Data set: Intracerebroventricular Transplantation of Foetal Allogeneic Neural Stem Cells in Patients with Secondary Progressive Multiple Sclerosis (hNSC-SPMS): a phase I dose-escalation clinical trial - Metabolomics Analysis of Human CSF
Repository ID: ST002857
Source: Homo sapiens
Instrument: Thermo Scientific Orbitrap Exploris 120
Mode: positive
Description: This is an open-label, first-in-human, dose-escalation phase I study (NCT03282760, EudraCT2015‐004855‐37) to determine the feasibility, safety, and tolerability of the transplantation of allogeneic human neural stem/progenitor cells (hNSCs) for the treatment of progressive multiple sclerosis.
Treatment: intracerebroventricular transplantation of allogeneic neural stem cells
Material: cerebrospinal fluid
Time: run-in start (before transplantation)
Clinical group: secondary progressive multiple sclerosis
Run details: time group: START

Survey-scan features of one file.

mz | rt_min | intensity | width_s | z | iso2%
206.977 | 0.76 | 5.5e4 | 5 | - | -
318.773 | 0.76 | 5.1e4 | 5 | - | -
492.650 | 0.76 | 4.3e4 | 5 | - | -
204.961 | 0.76 | 1.6e5 | 2 | - | -
262.920 | 0.76 | 1.1e5 | 2 | - | -
264.917 | 0.76 | 8.3e4 | 2 | - | -
320.879 | 0.76 | 8.2e4 | 2 | - | -
322.876 | 0.76 | 7.3e4 | 2 | - | -
490.652 | 0.76 | 6.4e4 | 5 | - | -
272.949 | 0.76 | 6.2e4 | 2 | - | -
488.655 | 0.76 | 5.6e4 | 5 | - | -
206.959 | 0.76 | 5.2e4 | 2 | - | -
380.834 | 0.76 | 4.0e4 | 2 | - | -
318.936 | 0.78 | 6.6e4 | 3 | - | -
252.972 | 0.78 | 6.0e4 | 2 | - | -
258.980 | 0.79 | 5.0e5 | 3 | 1 | -
316.939 | 0.79 | 2.3e5 | 2 | - | -
338.921 | 0.79 | 6.0e4 | 2 | - | -
374.897 | 0.79 | 4.1e4 | 3 | - | -
99.013 | 0.80 | 4.2e4 | 6 | - | -
172.956 | 0.80 | 3.3e5 | 9 | - | -
174.953 | 0.80 | 1.1e5 | 8 | - | -
203.975 | 0.80 | 4.3e4 | 8 | - | -
174.957 | 0.80 | 8.7e4 | 10 | - | -
175.955 | 0.80 | 5.2e4 | 12 | - | -
131.930 | 0.81 | 6.1e4 | 11 | - | -
92.040 | 0.82 | 4.6e4 | 5 | - | -
94.045 | 0.82 | 2.0e5 | 5 | - | -
73.532 | 0.82 | 1.3e5 | 6 | - | -
90.008 | 0.82 | 5.2e4 | 2 | - | -
110.522 | 0.82 | 4.3e4 | 7 | - | -
177.008 | 0.82 | 4.2e4 | 5 | - | -
105.520 | 0.83 | 5.2e4 | 6 | - | -
158.998 | 0.83 | 4.4e4 | 5 | - | -
143.040 | 0.83 | 4.3e4 | 6 | - | -
82.537 | 0.83 | 6.6e5 | 7 | - | -
83.038 | 0.84 | 7.2e4 | 41 | - | -
127.979 | 0.84 | 4.9e4 | 6 | - | -
149.940 | 0.84 | 4.8e4 | 11 | - | -
191.983 | 0.85 | 4.8e4 | 6 | - | -
177.039 | 0.85 | 1.3e5 | 3 | - | -
126.972 | 0.85 | 1.2e5 | 5 | - | -
214.004 | 0.85 | 8.0e4 | 5 | - | -
99.014 | 0.86 | 1.0e5 | 7 | - | -
190.988 | 0.86 | 2.0e5 | 5 | - | -
170.982 | 0.86 | 9.4e4 | 5 | - | -
164.921 | 0.86 | 6.3e4 | 4 | - | -
186.009 | 0.86 | 4.6e4 | 6 | - | -
149.956 | 0.87 | 7.3e4 | 3 | - | -
90.008 | 0.87 | 5.3e4 | 3 | - | -
140.996 | 0.87 | 4.6e4 | 13 | - | -
142.966 | 0.88 | 8.8e4 | 5 | - | -
303.574 | 0.88 | 6.3e4 | 1 | - | -
162.993 | 0.88 | 5.3e4 | 5 | - | -
142.939 | 0.88 | 4.8e4 | 4 | - | -
303.884 | 0.88 | 4.5e4 | 4 | - | -
158.961 | 0.89 | 2.8e5 | 4 | - | -
304.575 | 0.89 | 5.8e4 | 1 | - | -
302.573 | 0.89 | 4.7e4 | 1 | - | -
303.074 | 0.89 | 4.1e4 | 1 | - | -
204.123 | 0.89 | 6.7e5 | 1 | 1 | -
141.959 | 0.89 | 3.9e5 | 56 | - | -
176.972 | 0.89 | 7.0e4 | 3 | - | -
162.967 | 0.89 | 4.7e4 | 8 | - | -
173.042 | 0.89 | 3.7e5 | 1 | - | -
159.969 | 0.89 | 1.5e5 | 56 | - | -
135.003 | 0.89 | 1.5e5 | 3 | - | -
137.988 | 0.89 | 1.2e5 | 13 | - | -
211.069 | 0.89 | 1.2e5 | 2 | - | -
115.050 | 0.89 | 1.1e5 | 2 | - | -
186.993 | 0.89 | 9.1e4 | 19 | - | -
189.087 | 0.89 | 5.9e4 | 2 | - | -
202.988 | 0.89 | 4.9e4 | 5 | - | -
140.987 | 0.90 | 2.8e5 | 4 | - | -
230.982 | 0.90 | 2.1e5 | 4 | 1 | -
206.048 | 0.90 | 1.2e5 | 2 | - | -
251.993 | 0.90 | 1.1e5 | 2 | - | -
90.008 | 0.90 | 5.5e4 | 5 | - | -
233.982 | 0.90 | 5.5e5 | 2 | 1 | -
166.072 | 0.90 | 3.1e5 | 1 | - | -
133.032 | 0.90 | 2.2e5 | 1 | - | -
283.140 | 0.90 | 1.9e5 | 1 | - | -
205.987 | 0.90 | 6.9e4 | 2 | - | -
346.124 | 0.90 | 4.3e4 | 1 | - | -
193.034 | 0.91 | 7.5e5 | 1 | - | -
440.981 | 0.91 | 7.4e5 | 1 | - | -
212.008 | 0.91 | 6.4e5 | 1 | - | -
157.013 | 0.91 | 4.7e5 | 1 | - | -
409.019 | 0.91 | 4.3e5 | 1 | - | -
393.983 | 0.91 | 3.9e5 | 1 | - | -
148.043 | 0.91 | 3.8e5 | 1 | - | -
139.003 | 0.91 | 3.3e5 | 1 | - | -
229.155 | 0.91 | 3.2e5 | 1 | - | -
204.019 | 0.91 | 3.1e5 | 1 | - | -
407.031 | 0.91 | 2.5e5 | 1 | - | -
290.978 | 0.91 | 2.5e5 | 1 | - | -
291.976 | 0.91 | 2.3e5 | 1 | - | -
145.513 | 0.91 | 2.1e5 | 1 | - | -
291.988 | 0.91 | 1.8e5 | 1 | - | -
241.079 | 0.91 | 1.8e5 | 1 | - | -
